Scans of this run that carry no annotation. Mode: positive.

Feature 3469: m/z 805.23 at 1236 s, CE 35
masses: [642.11, 347.01, 481.12, 347.98, 617.85, 522.11, 480.18, 390.07, 643.03, 786.99]
heights: [100, 85, 81, 76, 69, 67, 55, 52, 46, 41]

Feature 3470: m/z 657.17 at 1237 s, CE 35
masses: [333.08, 494.98, 318.12]
heights: [100, 7, 6]

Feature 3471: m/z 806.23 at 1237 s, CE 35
masses: [350.19, 348.12, 643.93, 746.94, 392.35, 788.32, 695.37, 347.06, 711.19, 349.05]
heights: [100, 93, 78, 73, 69, 62, 49, 47, 45, 41]

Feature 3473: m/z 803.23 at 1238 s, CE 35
masses: [347.10, 479.20, 389.22, 332.07, 641.04, 491.16, 509.05, 670.78, 331.04, 359.08]
heights: [100, 29, 23, 14, 12, 11, 11, 8, 3, 3]

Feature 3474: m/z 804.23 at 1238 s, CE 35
masses: [347.08, 332.14, 389.07, 670.94, 479.09, 508.97, 641.11, 331.19, 491.09]
heights: [100, 13, 8, 7, 6, 6, 4, 2, 2]

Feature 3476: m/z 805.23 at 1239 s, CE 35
masses: [348.24, 347.09, 349.19, 730.63, 787.32, 522.31, 480.73, 332.07, 643.17, 672.84]
heights: [100, 54, 48, 40, 39, 29, 24, 20, 20, 19]

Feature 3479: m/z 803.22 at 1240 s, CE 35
masses: [347.14, 478.99, 332.17, 389.14, 509.05, 640.98, 491.06, 670.79, 729.00, 331.21]
heights: [100, 15, 13, 12, 9, 8, 6, 4, 3, 3]

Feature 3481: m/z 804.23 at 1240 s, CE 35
masses: [347.04, 389.16, 479.12, 509.10, 348.12, 332.16, 670.95, 640.93, 491.19, 673.09]
heights: [100, 12, 12, 10, 9, 9, 7, 6, 5, 3]

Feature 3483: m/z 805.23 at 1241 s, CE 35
masses: [348.21, 730.58, 522.23, 349.21, 347.23, 333.03, 673.03, 643.30, 788.13, 594.06]
heights: [100, 76, 59, 49, 46, 41, 40, 34, 33, 33]

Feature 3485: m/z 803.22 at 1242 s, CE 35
masses: [347.07, 332.14, 389.18, 508.87, 479.12, 641.11, 670.79, 331.37, 729.23, 491.07]
heights: [100, 14, 12, 7, 7, 7, 5, 4, 3, 3]

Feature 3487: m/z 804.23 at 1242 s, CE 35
masses: [347.22, 348.14, 729.01, 729.82, 673.11, 508.96, 333.33, 781.14, 478.77, 786.00]
heights: [100, 98, 68, 59, 51, 24, 17, 17, 16, 13]

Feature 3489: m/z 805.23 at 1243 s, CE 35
masses: [522.18, 348.24, 504.12, 347.32, 642.44, 683.99, 730.60, 761.24, 643.24, 349.16]
heights: [100, 30, 20, 17, 15, 13, 12, 11, 10, 10]

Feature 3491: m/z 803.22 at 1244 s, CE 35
masses: [347.14, 332.17, 479.13, 389.14, 508.99, 640.91, 729.54, 670.68, 491.12, 331.29]
heights: [100, 13, 8, 8, 6, 4, 4, 3, 3, 3]

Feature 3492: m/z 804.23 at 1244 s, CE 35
masses: [729.60, 347.05, 348.12, 673.03, 780.88, 390.07, 461.97, 786.25, 715.96, 759.98]
heights: [100, 77, 60, 50, 17, 16, 16, 16, 14, 14]

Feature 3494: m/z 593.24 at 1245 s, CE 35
masses: [381.32, 473.25, 445.11, 580.29, 380.64, 460.24, 354.17, 431.23, 419.68, 470.00]
heights: [100, 28, 12, 11, 10, 10, 8, 8, 8, 6]

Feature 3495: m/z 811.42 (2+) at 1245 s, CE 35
masses: [736.54, 680.03, 666.04, 788.11, 1164.46, 722.56, 737.45, 1165.51, 680.99, 1221.47]
heights: [100, 68, 22, 21, 20, 18, 17, 16, 11, 9]

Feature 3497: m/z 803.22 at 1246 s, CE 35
masses: [347.08, 332.23, 389.21, 479.04, 671.11, 508.80, 729.33, 491.19, 331.46, 670.34]
heights: [100, 17, 8, 8, 6, 5, 3, 2, 2, 2]

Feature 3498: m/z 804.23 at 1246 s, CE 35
masses: [348.21, 347.18, 672.88, 729.56, 730.41, 389.10, 671.88, 479.02, 785.91, 715.32]
heights: [100, 92, 50, 40, 31, 23, 19, 15, 14, 14]

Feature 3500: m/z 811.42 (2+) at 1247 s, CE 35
masses: [736.28, 736.97, 679.73, 680.49, 1164.42, 665.83, 788.07, 1165.44, 723.01, 666.53]
heights: [100, 97, 59, 57, 35, 25, 25, 22, 19, 19]

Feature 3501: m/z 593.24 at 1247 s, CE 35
masses: [381.16, 561.71, 548.60, 556.14, 564.86, 474.84, 473.13, 515.92, 326.38, 521.03]
heights: [100, 43, 32, 29, 20, 19, 16, 13, 12, 11]

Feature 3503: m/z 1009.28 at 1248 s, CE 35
masses: [347.12, 500.83, 339.20, 846.90, 332.27, 991.19, 961.68, 509.04, 943.32, 990.15]
heights: [100, 78, 72, 51, 38, 36, 34, 31, 30, 29]

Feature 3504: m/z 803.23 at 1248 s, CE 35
masses: [347.09, 332.18, 389.07, 729.32, 479.28, 670.96, 508.70, 331.50, 773.39, 641.21]
heights: [100, 13, 9, 7, 6, 5, 5, 5, 4, 4]

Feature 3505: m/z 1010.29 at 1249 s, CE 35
masses: [389.17, 831.21, 866.47, 934.18, 939.02, 885.13, 785.37, 461.91, 715.24, 860.53]
heights: [100, 80, 76, 71, 67, 60, 56, 55, 47, 45]

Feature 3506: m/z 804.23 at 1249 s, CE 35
masses: [348.17, 347.14, 729.57, 780.88, 673.85, 786.17, 715.71, 730.39, 775.20, 541.82]
heights: [100, 98, 72, 31, 26, 25, 22, 21, 21, 19]

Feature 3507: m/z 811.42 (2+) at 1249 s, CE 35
masses: [736.57, 680.44, 679.70, 1164.46, 788.09, 737.46, 666.65, 1165.52, 723.05, 722.29]
heights: [100, 45, 33, 21, 19, 17, 16, 16, 15, 11]

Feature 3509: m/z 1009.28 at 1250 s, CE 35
masses: [347.09, 501.10, 991.33, 509.11, 846.86, 332.21, 943.72, 491.30, 346.38, 339.18]
heights: [100, 66, 34, 31, 29, 28, 27, 20, 19, 17]

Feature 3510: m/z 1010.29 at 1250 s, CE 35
masses: [346.94, 339.13, 490.93, 332.10, 501.00, 958.44, 804.16, 455.68, 880.33, 641.35]
heights: [100, 71, 56, 48, 47, 47, 44, 38, 35, 29]

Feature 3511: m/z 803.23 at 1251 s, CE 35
masses: [347.11, 332.21, 729.26, 787.95, 672.83, 680.14, 389.21, 479.08, 331.44, 736.99]
heights: [100, 13, 11, 10, 9, 9, 8, 6, 6, 6]

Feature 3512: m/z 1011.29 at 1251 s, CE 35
masses: [885.99, 894.49, 798.08, 821.48, 728.03, 760.25, 338.99, 988.37, 879.58, 981.44]
heights: [100, 100, 74, 73, 52, 52, 50, 45, 36, 34]

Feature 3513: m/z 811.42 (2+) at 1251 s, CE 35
masses: [736.97, 680.45, 736.25, 679.73, 666.06, 1164.48, 722.65, 788.20, 1165.42, 793.41]
heights: [100, 60, 58, 40, 32, 22, 20, 20, 18, 14]

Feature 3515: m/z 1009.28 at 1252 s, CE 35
masses: [347.15, 500.88, 339.00, 646.62, 847.04, 356.28, 918.46, 684.27, 467.40, 761.32]
heights: [100, 32, 26, 17, 15, 14, 14, 12, 11, 11]

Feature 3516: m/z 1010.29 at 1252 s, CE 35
masses: [737.52, 992.40, 934.02, 521.11, 970.34, 785.51, 664.07, 847.05, 830.64, 510.35]
heights: [100, 72, 64, 55, 54, 47, 40, 38, 37, 36]

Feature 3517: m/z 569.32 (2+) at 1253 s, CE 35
masses: [878.29, 765.30, 260.16, 618.37, 519.29, 373.20, 619.33, 961.29, 444.33, 551.73]
heights: [100, 100, 64, 34, 31, 31, 30, 30, 20, 20]

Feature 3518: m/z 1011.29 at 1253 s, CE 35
masses: [980.81, 993.89, 951.96, 828.39, 906.25, 990.82, 981.56, 854.74, 927.45, 947.86]
heights: [100, 76, 64, 63, 43, 40, 38, 37, 37, 32]

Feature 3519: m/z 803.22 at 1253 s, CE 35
masses: [347.19, 729.46, 736.87, 509.05, 673.07, 740.52, 640.94, 332.23, 389.06, 617.66]
heights: [100, 15, 12, 8, 8, 8, 7, 7, 7, 7]

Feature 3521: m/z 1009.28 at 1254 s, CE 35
masses: [932.72, 824.27, 501.15, 990.94, 931.36, 332.33, 842.22, 988.02, 509.08, 347.23]
heights: [100, 85, 74, 72, 71, 66, 60, 48, 47, 45]

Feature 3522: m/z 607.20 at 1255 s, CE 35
masses: [395.24, 363.34, 575.19, 396.34, 265.06, 227.28]
heights: [100, 9, 3, 3, 3, 2]

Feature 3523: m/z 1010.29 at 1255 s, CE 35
masses: [971.40, 866.76, 917.92, 679.06, 500.96, 830.22, 865.93, 808.24, 986.99, 900.37]
heights: [100, 46, 21, 18, 16, 13, 13, 10, 10, 9]

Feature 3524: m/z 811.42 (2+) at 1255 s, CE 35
masses: [736.58, 680.46, 679.84, 722.71, 737.56, 1164.45, 666.04, 1165.42, 788.48, 1065.40]
heights: [100, 37, 31, 19, 17, 16, 16, 15, 12, 9]

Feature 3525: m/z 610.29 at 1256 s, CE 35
masses: [448.14, 397.21, 398.26, 449.21, 577.28, 195.11, 436.09, 365.22, 368.15, 236.17]
heights: [100, 97, 24, 22, 22, 17, 14, 14, 11, 10]

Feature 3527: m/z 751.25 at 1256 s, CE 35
masses: [323.10, 325.19, 559.00, 541.15, 311.06, 523.08, 291.12, 571.12, 505.11, 401.19]
heights: [100, 86, 67, 38, 29, 25, 21, 19, 15, 14]

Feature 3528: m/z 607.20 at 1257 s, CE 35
masses: [395.20, 363.22, 396.32, 575.14]
heights: [100, 12, 2, 2]

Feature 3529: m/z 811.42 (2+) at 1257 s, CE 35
masses: [680.05, 736.97, 736.23, 722.68, 1164.53, 1165.50, 666.54, 788.13, 681.08, 665.72]
heights: [100, 89, 56, 27, 26, 24, 21, 17, 15, 14]

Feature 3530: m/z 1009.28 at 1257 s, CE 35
masses: [774.06, 983.96, 701.17, 706.42, 971.77, 946.36, 347.06, 816.84, 851.48, 853.52]
heights: [100, 93, 84, 69, 63, 61, 56, 55, 55, 51]

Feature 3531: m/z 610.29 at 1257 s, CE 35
masses: [397.22, 448.15, 449.18, 398.25, 577.27, 195.14, 436.14, 365.25, 368.18, 236.18]
heights: [100, 97, 26, 24, 23, 18, 14, 14, 11, 10]

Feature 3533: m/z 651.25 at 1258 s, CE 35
masses: [619.13, 633.17, 627.92, 456.92, 399.02, 260.01, 458.28, 615.40, 326.49, 278.47]
heights: [100, 87, 70, 32, 24, 23, 20, 15, 14, 13]

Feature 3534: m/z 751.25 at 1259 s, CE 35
masses: [323.18, 559.20, 325.21, 523.11, 311.09, 291.14, 401.17, 335.00, 541.10, 505.18]
heights: [100, 59, 52, 34, 33, 33, 29, 27, 20, 16]

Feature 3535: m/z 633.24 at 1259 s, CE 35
masses: [209.23, 597.26, 573.82, 616.21, 589.29, 614.96, 219.26, 302.13, 395.36, 251.02]
heights: [100, 14, 8, 6, 4, 4, 3, 3, 3, 3]

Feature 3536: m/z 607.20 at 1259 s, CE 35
masses: [395.27, 363.27, 396.31, 591.21]
heights: [100, 10, 4, 2]

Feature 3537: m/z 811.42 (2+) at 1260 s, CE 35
masses: [737.11, 736.31, 680.52, 679.75, 666.04, 722.65, 788.08, 1164.52, 1165.53, 1221.40]
heights: [100, 84, 70, 56, 34, 31, 27, 25, 24, 17]

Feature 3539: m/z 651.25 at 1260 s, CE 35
masses: [457.23, 633.08, 619.13, 607.18, 545.26, 615.44, 597.34, 447.99, 326.21, 468.18]
heights: [100, 99, 74, 38, 38, 34, 33, 30, 29, 28]

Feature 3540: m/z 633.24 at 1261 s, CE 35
masses: [209.26, 615.11, 619.78, 190.98, 439.26, 262.20, 260.06, 429.28, 579.27, 503.20]
heights: [100, 16, 11, 9, 9, 4, 4, 4, 4, 4]

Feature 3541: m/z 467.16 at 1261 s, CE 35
masses: [207.14, 224.58, 448.59, 225.27, 149.23, 161.14, 345.12, 189.15, 147.19, 285.04]
heights: [100, 35, 18, 14, 14, 13, 12, 12, 10, 10]

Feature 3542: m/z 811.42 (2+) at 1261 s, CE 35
masses: [736.57, 680.04, 666.10, 1164.47, 722.64, 737.42, 1165.53, 680.86, 1221.46, 1065.42]
heights: [100, 69, 22, 22, 18, 15, 14, 12, 11, 10]

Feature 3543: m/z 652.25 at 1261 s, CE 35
masses: [632.60, 618.93, 616.36, 505.25, 620.10, 546.34, 634.36, 548.98, 624.59, 635.45]
heights: [100, 90, 87, 51, 47, 45, 45, 43, 42, 42]

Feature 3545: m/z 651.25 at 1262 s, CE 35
masses: [619.15, 457.17, 633.14, 575.32, 267.10, 399.06, 562.94, 439.54, 424.89, 634.02]
heights: [100, 73, 57, 33, 31, 27, 23, 22, 22, 19]

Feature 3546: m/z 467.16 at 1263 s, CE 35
masses: [207.09, 225.00, 149.31, 189.30, 444.27, 458.55, 449.30, 285.14, 286.02, 305.07]
heights: [100, 84, 33, 33, 31, 28, 27, 22, 17, 16]

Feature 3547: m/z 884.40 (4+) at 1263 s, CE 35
masses: [1141.77, 1130.91, 1126.86, 1136.63, 868.82, 1135.95, 1129.67, 1086.81, 1130.30, 1147.46]
heights: [100, 93, 91, 81, 77, 74, 65, 62, 60, 58]

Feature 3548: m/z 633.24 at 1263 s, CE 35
masses: [209.28, 588.72, 615.05, 421.41, 571.39, 400.29, 427.12, 617.21, 527.46, 483.14]
heights: [100, 24, 18, 12, 9, 9, 8, 8, 8, 7]

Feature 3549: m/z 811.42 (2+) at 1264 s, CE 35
masses: [736.60, 680.07, 1164.43, 1165.47, 737.43, 666.42, 680.94, 722.62, 788.54, 665.78]
heights: [100, 77, 20, 19, 18, 15, 15, 14, 13, 11]

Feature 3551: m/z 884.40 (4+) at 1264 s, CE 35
masses: [1130.98, 1130.05, 865.85, 1071.83, 1147.19, 1141.71, 1136.62, 1118.39, 1135.75, 1092.83]
heights: [100, 66, 60, 48, 40, 39, 39, 37, 36, 34]

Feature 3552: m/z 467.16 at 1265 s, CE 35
masses: [207.13, 448.17, 225.01, 448.88, 345.10, 409.68, 189.24, 437.77, 385.18, 407.05]
heights: [100, 49, 31, 25, 16, 15, 14, 13, 13, 12]

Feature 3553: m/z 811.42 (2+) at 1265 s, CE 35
masses: [736.55, 680.04, 1164.48, 722.64, 737.46, 1165.52, 665.76, 1221.53, 680.84, 793.21]
heights: [100, 69, 20, 16, 16, 13, 12, 12, 11, 11]

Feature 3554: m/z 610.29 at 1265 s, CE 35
masses: [397.19, 448.18, 398.23, 449.28, 577.22, 195.12, 365.21, 436.05, 368.18, 236.19]
heights: [100, 94, 25, 23, 21, 18, 16, 12, 10, 8]

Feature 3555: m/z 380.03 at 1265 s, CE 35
masses: [311.96, 311.01, 310.06]
heights: [100, 27, 8]

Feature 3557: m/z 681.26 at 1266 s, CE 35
masses: [651.45, 619.54, 645.28, 552.17, 627.16, 563.17, 611.87, 575.18, 587.83, 372.21]
heights: [100, 61, 46, 44, 44, 42, 39, 39, 34, 30]

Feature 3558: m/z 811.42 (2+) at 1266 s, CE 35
masses: [736.54, 680.07, 666.10, 1164.48, 737.42, 722.59, 1165.50, 680.98, 1221.55, 1065.43]
heights: [100, 75, 26, 23, 22, 18, 14, 12, 12, 11]

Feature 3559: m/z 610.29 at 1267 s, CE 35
masses: [448.21, 397.23, 577.18, 449.22, 398.29, 195.08, 365.21, 436.15, 368.12, 236.17]
heights: [100, 94, 23, 22, 21, 16, 14, 12, 11, 8]

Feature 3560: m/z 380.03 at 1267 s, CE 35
masses: [311.95, 311.07, 309.98]
heights: [100, 33, 9]

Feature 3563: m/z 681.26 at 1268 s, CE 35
masses: [374.32, 373.17, 663.70, 664.31, 649.01, 662.74, 248.71, 561.54, 552.13, 372.00]
heights: [100, 90, 87, 76, 74, 74, 73, 61, 47, 46]

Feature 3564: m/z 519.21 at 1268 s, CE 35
masses: [501.19, 325.30, 343.24, 251.28, 483.13, 233.14, 344.02, 215.19, 315.32, 367.13]
heights: [100, 41, 39, 39, 25, 16, 10, 10, 10, 10]

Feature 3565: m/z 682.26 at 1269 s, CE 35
masses: [667.51, 622.20, 521.96, 517.14, 638.59, 655.79, 664.17, 663.17, 650.57, 632.09]
heights: [100, 64, 47, 41, 39, 30, 30, 27, 25, 21]

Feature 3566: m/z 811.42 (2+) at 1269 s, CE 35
masses: [736.59, 680.42, 679.78, 666.06, 1164.42, 1165.51, 722.68, 788.11, 737.43, 1222.59]
heights: [100, 48, 34, 21, 19, 18, 17, 16, 16, 10]

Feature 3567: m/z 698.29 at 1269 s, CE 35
masses: [681.46, 647.32, 518.16, 680.15, 442.01, 667.45, 325.27, 651.82, 500.66, 343.14]
heights: [100, 36, 33, 31, 28, 23, 22, 20, 19, 17]

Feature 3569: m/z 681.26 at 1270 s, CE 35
masses: [666.78, 433.23, 649.93, 619.52, 257.87, 355.98, 663.27, 662.55, 373.97, 586.91]
heights: [100, 62, 52, 47, 37, 36, 35, 31, 30, 29]

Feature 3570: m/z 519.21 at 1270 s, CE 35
masses: [343.12, 501.32, 324.37, 482.99, 367.14, 325.03, 458.85, 443.83, 475.08, 214.91]
heights: [100, 40, 29, 22, 21, 18, 17, 14, 13, 13]

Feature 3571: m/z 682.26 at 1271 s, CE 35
masses: [652.00, 664.33, 540.68, 592.36, 637.52, 426.41, 380.04, 609.00, 253.96, 443.63]
heights: [100, 92, 69, 67, 48, 42, 41, 34, 31, 30]

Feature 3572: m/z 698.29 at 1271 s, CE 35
masses: [680.41, 681.46, 627.08, 662.58, 506.12, 518.83, 343.08, 659.60, 399.29, 437.05]
heights: [100, 35, 26, 24, 22, 21, 16, 16, 13, 13]

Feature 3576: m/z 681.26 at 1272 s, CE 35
masses: [649.30, 616.25, 666.74, 243.41, 664.37, 489.05, 447.11, 623.52, 240.22, 223.09]
heights: [100, 64, 56, 43, 40, 40, 37, 32, 30, 26]

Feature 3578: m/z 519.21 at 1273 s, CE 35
masses: [500.92, 343.13, 457.56, 347.21, 301.36, 233.27, 377.18, 501.52, 163.39, 199.06]
heights: [100, 93, 82, 65, 58, 58, 42, 40, 39, 38]

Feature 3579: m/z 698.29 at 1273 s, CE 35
masses: [681.35, 680.49, 519.02, 553.94, 325.32, 409.27, 606.41, 635.20, 505.65, 559.75]
heights: [100, 87, 49, 48, 48, 29, 28, 21, 21, 19]

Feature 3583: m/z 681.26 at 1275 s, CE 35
masses: [663.26, 666.62, 619.39, 664.04, 659.01, 567.15, 449.78, 602.58, 636.37, 667.78]
heights: [100, 67, 66, 59, 59, 38, 35, 31, 30, 27]

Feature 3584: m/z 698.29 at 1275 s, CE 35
masses: [680.08, 681.22, 686.37, 644.15, 518.98, 538.92, 501.10, 522.31, 632.28, 386.42]
heights: [100, 82, 70, 53, 51, 38, 32, 31, 30, 29]

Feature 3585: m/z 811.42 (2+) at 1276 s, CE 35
masses: [736.57, 680.03, 666.09, 1164.50, 722.65, 737.43, 1165.47, 680.91, 788.01, 1221.49]
heights: [100, 60, 22, 19, 17, 14, 13, 12, 11, 9]

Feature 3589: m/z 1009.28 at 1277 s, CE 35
masses: [990.69, 937.27, 510.38, 806.10, 548.26, 867.22, 957.81, 563.15, 711.44, 800.44]
heights: [100, 85, 75, 45, 42, 40, 35, 34, 32, 31]

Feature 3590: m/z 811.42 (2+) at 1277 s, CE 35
masses: [736.52, 680.48, 679.80, 666.09, 1164.45, 722.59, 737.38, 1165.51, 788.59, 793.16]
heights: [100, 42, 36, 22, 21, 19, 17, 15, 11, 10]

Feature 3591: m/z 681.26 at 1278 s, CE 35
masses: [666.82, 662.95, 612.34, 635.30, 408.07, 617.57, 656.54, 524.06, 533.32, 607.48]
heights: [100, 32, 24, 20, 10, 8, 8, 8, 8, 7]

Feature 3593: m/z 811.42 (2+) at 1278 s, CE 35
masses: [736.61, 680.04, 666.06, 722.61, 1164.47, 737.38, 1165.49, 788.18, 680.90, 1221.54]
heights: [100, 65, 23, 19, 17, 16, 15, 15, 13, 9]

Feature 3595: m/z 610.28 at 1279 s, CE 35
masses: [448.20, 397.21, 398.21, 449.24, 577.20, 195.11, 365.20, 368.11, 236.19, 436.17]
heights: [100, 99, 24, 24, 23, 16, 14, 12, 10, 10]

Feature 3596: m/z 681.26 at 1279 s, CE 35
masses: [663.29, 666.48, 492.35, 439.69, 637.24, 667.12, 623.16, 632.54, 609.35, 342.84]
heights: [100, 63, 53, 44, 31, 30, 28, 28, 26, 24]

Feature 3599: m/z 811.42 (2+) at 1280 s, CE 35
masses: [736.56, 680.01, 1164.44, 737.54, 680.92, 1165.46, 666.51, 788.55, 665.80, 1221.54]
heights: [100, 66, 22, 19, 16, 16, 15, 13, 13, 11]

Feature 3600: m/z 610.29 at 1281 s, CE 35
masses: [397.24, 448.16, 398.31, 577.20, 449.24, 195.09, 365.16, 436.12, 578.26, 236.18]
heights: [100, 98, 26, 24, 23, 16, 16, 11, 10, 9]

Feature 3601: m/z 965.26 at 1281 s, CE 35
masses: [333.17, 884.58, 924.96, 465.15, 375.23, 339.18, 945.84, 925.89, 932.48, 896.41]
heights: [100, 80, 77, 70, 58, 54, 42, 40, 38, 36]

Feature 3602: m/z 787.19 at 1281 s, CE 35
masses: [331.15, 654.73, 730.02, 492.89, 769.78, 768.54, 430.37, 769.18, 647.47, 463.02]
heights: [100, 8, 5, 5, 5, 3, 2, 2, 2, 2]

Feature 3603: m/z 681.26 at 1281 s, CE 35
masses: [666.96, 616.03, 566.51, 624.30, 663.31, 633.37, 613.06, 634.37, 644.81, 436.45]
heights: [100, 83, 51, 45, 34, 32, 31, 31, 29, 28]

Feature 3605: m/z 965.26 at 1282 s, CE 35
masses: [947.03, 333.16, 465.16, 847.13, 339.05, 897.99, 841.85, 862.98, 877.80, 922.43]
heights: [100, 79, 71, 47, 37, 35, 30, 25, 24, 19]

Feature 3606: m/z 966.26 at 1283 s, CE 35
masses: [916.80, 466.07, 928.07, 834.22, 374.99, 333.38, 947.02, 590.54, 340.03, 345.80]
heights: [100, 96, 94, 85, 67, 62, 57, 54, 51, 43]

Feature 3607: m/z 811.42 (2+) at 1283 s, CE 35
masses: [736.31, 736.96, 680.42, 679.73, 666.05, 1164.48, 722.62, 1165.48, 788.05, 1221.44]
heights: [100, 90, 75, 58, 43, 33, 33, 29, 25, 18]

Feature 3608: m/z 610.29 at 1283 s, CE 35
masses: [448.19, 397.22, 398.25, 577.17, 449.21, 195.12, 365.24, 436.07, 368.17, 236.13]
heights: [100, 95, 26, 24, 22, 20, 14, 13, 12, 10]

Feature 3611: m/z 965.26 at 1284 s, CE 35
masses: [946.81, 943.53, 465.18, 920.14, 338.87, 375.26, 904.57, 901.26, 937.93, 921.78]
heights: [100, 70, 44, 40, 37, 29, 29, 24, 23, 21]

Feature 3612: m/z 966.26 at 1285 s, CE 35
masses: [848.41, 948.31, 466.43, 376.02, 334.34, 465.33, 624.84, 274.50, 660.41, 804.02]
heights: [100, 95, 71, 56, 50, 49, 43, 38, 33, 33]

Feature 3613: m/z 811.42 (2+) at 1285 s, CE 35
masses: [736.53, 680.05, 666.05, 1164.49, 722.60, 737.46, 1165.50, 1221.48, 788.50, 681.02]
heights: [100, 61, 20, 19, 15, 15, 14, 11, 10, 9]

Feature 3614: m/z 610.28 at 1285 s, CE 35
masses: [448.20, 397.23, 398.31, 577.20, 449.20, 195.10, 365.21, 436.15, 368.25, 236.17]
heights: [100, 97, 26, 25, 25, 18, 17, 12, 11, 10]

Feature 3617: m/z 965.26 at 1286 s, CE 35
masses: [946.99, 941.26, 943.10, 940.30, 937.18, 333.08, 859.59, 929.51, 464.96, 907.35]
heights: [100, 76, 73, 64, 62, 61, 59, 50, 48, 46]

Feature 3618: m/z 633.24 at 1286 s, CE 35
masses: [395.39, 614.76, 191.30, 615.44, 597.22, 346.71, 388.99, 439.08, 247.33, 515.58]
heights: [100, 98, 57, 52, 50, 46, 39, 38, 31, 31]

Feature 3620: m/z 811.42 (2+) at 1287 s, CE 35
masses: [736.57, 680.04, 1164.51, 737.42, 1165.47, 666.43, 723.02, 680.97, 665.72, 722.27]
heights: [100, 63, 20, 15, 15, 14, 11, 11, 10, 10]

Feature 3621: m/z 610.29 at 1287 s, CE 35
masses: [448.14, 397.18, 398.22, 449.16, 577.24, 195.12, 436.12, 365.20, 368.17, 578.28]
heights: [100, 97, 24, 23, 22, 18, 14, 13, 9, 9]

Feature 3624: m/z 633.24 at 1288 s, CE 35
masses: [615.03, 617.55, 597.29, 191.18, 209.36, 371.47, 461.45, 588.91, 275.30, 389.19]
heights: [100, 66, 58, 56, 50, 47, 42, 39, 34, 32]

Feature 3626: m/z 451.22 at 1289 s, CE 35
masses: [433.23, 286.37, 279.19, 223.06, 415.23, 297.43, 423.20, 419.22, 328.15, 413.15]
heights: [100, 71, 63, 51, 45, 43, 27, 27, 24, 23]

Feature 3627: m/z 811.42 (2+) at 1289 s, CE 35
masses: [737.00, 736.27, 680.47, 679.72, 666.05, 1164.46, 722.57, 788.04, 1165.46, 1221.48]
heights: [100, 98, 74, 66, 39, 38, 33, 30, 23, 19]

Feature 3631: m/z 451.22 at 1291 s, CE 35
masses: [433.35, 424.25, 391.16, 359.58, 374.27, 387.18, 415.22, 397.27, 416.05, 423.30]
heights: [100, 85, 55, 49, 47, 43, 39, 30, 29, 29]

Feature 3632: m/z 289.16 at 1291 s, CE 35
masses: [253.07, 270.92, 235.07]
heights: [100, 31, 10]

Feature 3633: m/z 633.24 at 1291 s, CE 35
masses: [615.15, 535.67, 457.07, 583.13, 477.22, 470.34, 597.24, 489.29, 589.18, 350.02]
heights: [100, 24, 21, 17, 14, 12, 11, 10, 9, 9]

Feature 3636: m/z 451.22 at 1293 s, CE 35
masses: [433.32, 436.15, 423.14, 414.50, 415.37, 305.09, 431.96, 333.26, 357.83, 419.17]
heights: [100, 29, 28, 24, 23, 22, 20, 18, 15, 11]

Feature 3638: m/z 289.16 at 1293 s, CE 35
masses: [253.12, 270.94, 252.50, 235.11]
heights: [100, 31, 11, 9]

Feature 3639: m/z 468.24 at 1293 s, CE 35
masses: [289.10, 450.31, 451.83, 253.16, 436.98, 449.24, 451.03, 357.33, 235.25, 458.57]
heights: [100, 22, 12, 11, 7, 6, 3, 3, 3, 3]

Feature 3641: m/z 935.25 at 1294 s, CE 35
masses: [375.42, 308.85, 518.26, 465.18, 806.46, 879.53, 903.42, 333.30, 915.95, 621.93]
heights: [100, 89, 85, 84, 84, 71, 69, 64, 60, 57]

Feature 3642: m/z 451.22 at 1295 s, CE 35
masses: [436.75, 415.36, 433.35, 413.04, 432.63, 361.02, 434.24, 311.14, 285.15, 297.41]
heights: [100, 65, 60, 59, 56, 52, 51, 41, 39, 28]

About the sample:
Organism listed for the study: Spinacia oleracea
Instrument: LTQ-FT (Thermo Fisher Scientific)
Sample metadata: organism: Spinacia oleracea; cultivar: Kanaji; treatment: normal film; tissue: leaf
